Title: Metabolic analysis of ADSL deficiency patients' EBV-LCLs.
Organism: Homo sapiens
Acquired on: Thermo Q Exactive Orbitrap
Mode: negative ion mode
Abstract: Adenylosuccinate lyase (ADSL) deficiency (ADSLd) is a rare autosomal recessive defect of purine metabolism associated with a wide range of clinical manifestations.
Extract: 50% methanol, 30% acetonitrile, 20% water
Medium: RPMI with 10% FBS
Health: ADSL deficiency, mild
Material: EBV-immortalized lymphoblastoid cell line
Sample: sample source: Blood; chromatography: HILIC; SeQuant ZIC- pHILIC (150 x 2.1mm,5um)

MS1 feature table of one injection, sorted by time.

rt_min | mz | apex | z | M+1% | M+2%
6.46 | 140.072 | 2.1e5 | - | - | -
6.46 | 419.177 | 1.3e5 | - | - | -
6.46 | 162.839 | 1.0e5 | - | - | -
6.46 | 281.091 | 9.0e4 | - | - | -
6.46 | 199.805 | 7.9e4 | - | - | -
6.46 | 250.835 | 6.4e4 | - | - | -
6.46 | 134.918 | 5.3e4 | - | - | -
6.46 | 258.075 | 5.0e4 | - | - | -
6.48 | 135.895 | 4.2e5 | - | - | -
6.48 | 74.962 | 3.3e5 | - | - | -
6.48 | 76.959 | 1.5e5 | - | - | -
6.48 | 249.920 | 1.4e5 | - | - | -
6.48 | 172.842 | 7.2e4 | - | - | -
6.48 | 176.843 | 6.4e4 | - | - | -
6.48 | 347.138 | 6.1e4 | - | - | -
6.48 | 284.091 | 5.6e4 | - | - | -
6.48 | 159.030 | 5.1e4 | - | - | -
6.48 | 346.879 | 5.0e4 | - | - | -
6.50 | 132.900 | 2.1e5 | - | - | -
6.50 | 114.060 | 9.8e4 | - | - | -
6.50 | 363.972 | 9.6e4 | - | - | -
6.50 | 251.918 | 8.8e4 | - | - | -
6.50 | 220.083 | 7.8e4 | - | - | -
6.50 | 191.020 | 7.4e4 | - | - | -
6.50 | 192.988 | 6.0e4 | - | - | -
6.50 | 155.866 | 5.8e4 | - | - | -
6.50 | 283.107 | 5.4e4 | - | - | -
6.50 | 133.014 | 5.1e4 | - | - | -
6.52 | 118.952 | 1.6e5 | - | - | -
6.52 | 184.061 | 1.4e5 | - | - | -
6.52 | 125.900 | 1.1e5 | - | - | -
6.52 | 114.060 | 7.1e4 | - | - | -
6.52 | 154.037 | 7.0e4 | - | - | -
6.52 | 203.056 | 5.6e4 | - | - | -
6.52 | 259.097 | 5.0e4 | - | - | -
6.54 | 192.088 | 5.0e5 | - | - | -
6.54 | 132.921 | 6.2e4 | - | - | -
6.54 | 141.924 | 6.0e4 | - | - | -
6.54 | 207.087 | 5.6e4 | - | - | -
6.54 | 181.062 | 5.4e4 | - | - | -
6.54 | 333.112 | 5.3e4 | - | - | -
6.54 | 115.053 | 5.2e4 | - | - | -
6.56 | 195.811 | 1.0e5 | - | - | -
6.56 | 193.072 | 9.4e4 | - | - | -
6.56 | 259.059 | 7.7e4 | - | - | -
6.56 | 244.119 | 7.6e4 | - | - | -
6.56 | 411.090 | 6.9e4 | - | - | -
6.56 | 153.869 | 6.8e4 | - | - | -
6.56 | 231.087 | 5.5e4 | - | - | -
6.56 | 217.048 | 5.5e4 | - | - | -
6.56 | 313.130 | 5.1e4 | - | - | -
6.56 | 175.828 | 5.0e4 | - | - | -
6.56 | 212.887 | 5.0e4 | - | - | -
6.56 | 183.066 | 5.0e4 | - | - | -
6.56 | 245.103 | 4.8e4 | - | - | -
6.58 | 261.055 | 1.1e5 | - | - | -
6.58 | 254.080 | 5.9e4 | - | - | -
6.58 | 218.067 | 5.7e4 | - | - | -
6.61 | 417.181 | 3.5e5 | 1 | 22 | -
6.61 | 240.065 | 2.4e5 | - | - | -
6.61 | 176.826 | 2.2e5 | - | - | -
6.61 | 242.104 | 1.1e5 | - | - | -
6.61 | 226.049 | 1.1e5 | - | - | -
6.61 | 442.677 | 8.2e4 | - | - | -
6.61 | 192.051 | 6.6e4 | - | - | -
6.61 | 319.132 | 6.3e4 | - | - | -
6.61 | 479.889 | 6.2e4 | - | - | -
6.61 | 310.130 | 5.6e4 | - | - | -
6.63 | 256.060 | 4.5e5 | - | - | -
6.63 | 270.798 | 3.0e5 | - | - | -
6.63 | 266.804 | 2.9e5 | - | - | -
6.63 | 96.977 | 2.2e5 | - | - | -
6.63 | 215.056 | 1.2e5 | - | - | -
6.63 | 179.056 | 9.5e4 | - | - | -
6.63 | 361.975 | 7.7e4 | - | - | -
6.63 | 270.075 | 7.5e4 | - | - | -
6.63 | 386.183 | 6.7e4 | - | - | -
6.63 | 537.848 | 6.1e4 | - | - | -
6.63 | 190.072 | 6.0e4 | - | - | -
6.63 | 253.218 | 5.7e4 | - | - | -
6.63 | 228.046 | 5.2e4 | - | - | -
6.63 | 144.030 | 4.9e4 | - | - | -
6.65 | 268.801 | 4.8e5 | - | - | -
6.65 | 154.869 | 2.2e5 | - | - | -
6.65 | 326.760 | 1.9e5 | - | - | -
6.65 | 258.057 | 1.4e5 | - | - | -
6.65 | 160.842 | 8.2e4 | - | - | -
6.65 | 191.056 | 8.0e4 | - | - | -
6.65 | 422.159 | 6.2e4 | - | - | -
6.65 | 216.088 | 6.2e4 | - | - | -
6.65 | 177.034 | 5.4e4 | - | - | -
6.65 | 217.072 | 5.0e4 | - | - | -
6.67 | 140.986 | 5.2e4 | - | - | -
6.69 | 188.093 | 4.0e5 | - | - | -
6.69 | 74.962 | 3.8e5 | - | - | -
6.69 | 152.872 | 3.4e5 | - | - | -
6.69 | 132.954 | 3.3e5 | - | - | -
6.69 | 194.997 | 7.1e4 | - | - | -
6.69 | 260.129 | 6.8e4 | - | - | -
6.69 | 185.022 | 5.7e4 | - | - | -
